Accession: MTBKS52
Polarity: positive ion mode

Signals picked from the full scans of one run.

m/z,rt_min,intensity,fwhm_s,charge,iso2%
261.230,11.76,4.6e1,5,-,-
523.292,11.76,3.5e1,6,-,-
100.018,11.76,1.5e1,7,-,-
454.306,11.77,2.0e1,5,-,-
156.002,11.77,9.1e0,3,-,-
128.957,11.78,1.9e1,5,-,-
130.970,11.78,1.5e1,6,-,-
100.512,11.79,3.5e1,52,-,-
471.258,11.79,2.5e1,5,-,-
102.098,11.79,1.5e1,4,-,-
111.988,11.79,9.4e0,6,-,-
465.272,11.80,9.1e0,3,-,-
660.487,11.80,8.1e0,4,-,-
144.982,11.80,8.1e0,4,-,-
598.328,11.81,1.4e1,9,-,-
139.992,11.83,4.1e1,9,-,-
184.993,11.83,3.4e1,14,-,-
110.023,11.83,3.3e1,24,-,-
616.479,11.83,2.1e1,6,-,-
459.332,11.84,1.5e1,4,-,-
280.250,11.85,1.1e1,4,-,-
586.465,11.86,1.1e1,6,-,-
158.966,11.87,3.7e1,4,-,-
201.010,11.87,1.7e1,5,-,-
572.444,11.88,3.9e1,9,-,-
115.970,11.88,2.8e1,11,-,-
291.260,11.89,5.1e1,5,-,-
186.975,11.89,2.3e1,5,-,-
371.279,11.89,1.9e1,5,-,-
102.094,11.89,1.2e1,9,-,-
487.162,11.89,9.1e0,3,-,-
434.241,11.90,1.5e1,7,-,-
577.405,11.90,1.4e1,3,-,-
455.392,11.91,2.2e1,3,-,-
469.385,11.91,1.4e1,9,-,-
498.412,11.91,4.5e1,5,-,-
140.996,11.91,2.7e1,2,-,-
471.261,11.91,1.5e1,3,-,-
269.210,11.91,8.6e0,3,-,-
556.453,11.92,1.1e1,6,-,-
352.313,11.93,3.1e1,12,-,-
130.970,11.93,1.1e1,5,-,-
465.263,11.93,9.1e0,3,-,-
433.244,11.94,5.4e1,22,-,-
467.366,11.94,3.5e1,7,-,-
580.294,11.94,2.3e1,5,-,-
128.956,11.94,2.2e1,7,-,-
416.320,11.94,1.3e1,3,-,-
489.351,11.95,4.4e1,4,-,-
441.378,11.95,4.4e1,7,-,-
468.396,11.95,4.4e1,21,-,-
113.969,11.95,3.7e1,6,1,-
425.385,11.95,2.0e1,7,-,-
145.961,11.95,1.3e1,6,-,-
100.512,11.96,3.9e1,15,-,-
115.973,11.96,2.3e1,11,-,-
511.389,11.96,1.9e1,3,-,-
579.300,11.97,5.9e1,4,-,-
291.263,11.97,5.2e1,9,-,-
460.353,11.97,1.1e1,5,-,-
402.304,11.97,4.9e1,11,-,-
140.959,11.97,1.6e1,7,-,-
142.994,11.97,8.1e0,3,-,-
650.242,11.98,8.1e0,4,-,-
101.074,11.99,1.2e1,6,-,-
522.295,12.00,3.4e1,4,-,-
143.964,12.00,2.9e1,16,-,-
140.999,12.00,1.9e1,4,-,-
423.346,12.01,5.6e1,6,-,-
349.304,12.02,3.9e1,10,-,-
223.996,12.02,1.8e1,14,-,-
139.995,12.03,3.8e1,9,-,-
371.291,12.03,3.7e1,5,-,-
416.326,12.03,1.9e1,3,-,-
487.174,12.03,1.3e1,5,-,-
518.323,12.03,1.1e1,5,-,-
297.150,12.03,1.1e1,3,-,-
130.974,12.03,1.1e1,4,-,-
579.305,12.04,5.8e1,7,-,-
184.995,12.04,4.7e1,10,-,-
113.973,12.04,4.6e1,5,-,-
327.259,12.04,1.9e1,6,-,-
165.989,12.04,1.3e1,3,-,-
595.259,12.04,8.1e0,4,-,-
433.252,12.05,5.5e1,9,-,-
393.333,12.05,3.2e1,7,-,-
480.330,12.05,2.2e1,5,-,-
485.402,12.05,2.2e1,4,-,-
261.231,12.05,1.9e1,7,-,-
372.283,12.05,1.1e1,3,-,-
115.968,12.06,2.4e1,8,-,-
467.371,12.07,2.3e1,5,-,-
542.439,12.07,1.9e1,4,-,-
482.419,12.07,1.1e1,6,-,-
277.189,12.08,4.9e1,5,-,-
241.899,12.08,1.8e1,8,-,-
459.335,12.08,3.0e1,5,-,-
616.470,12.08,1.3e1,5,-,-
151.101,12.08,1.1e1,2,-,-
503.355,12.09,1.4e1,6,-,-
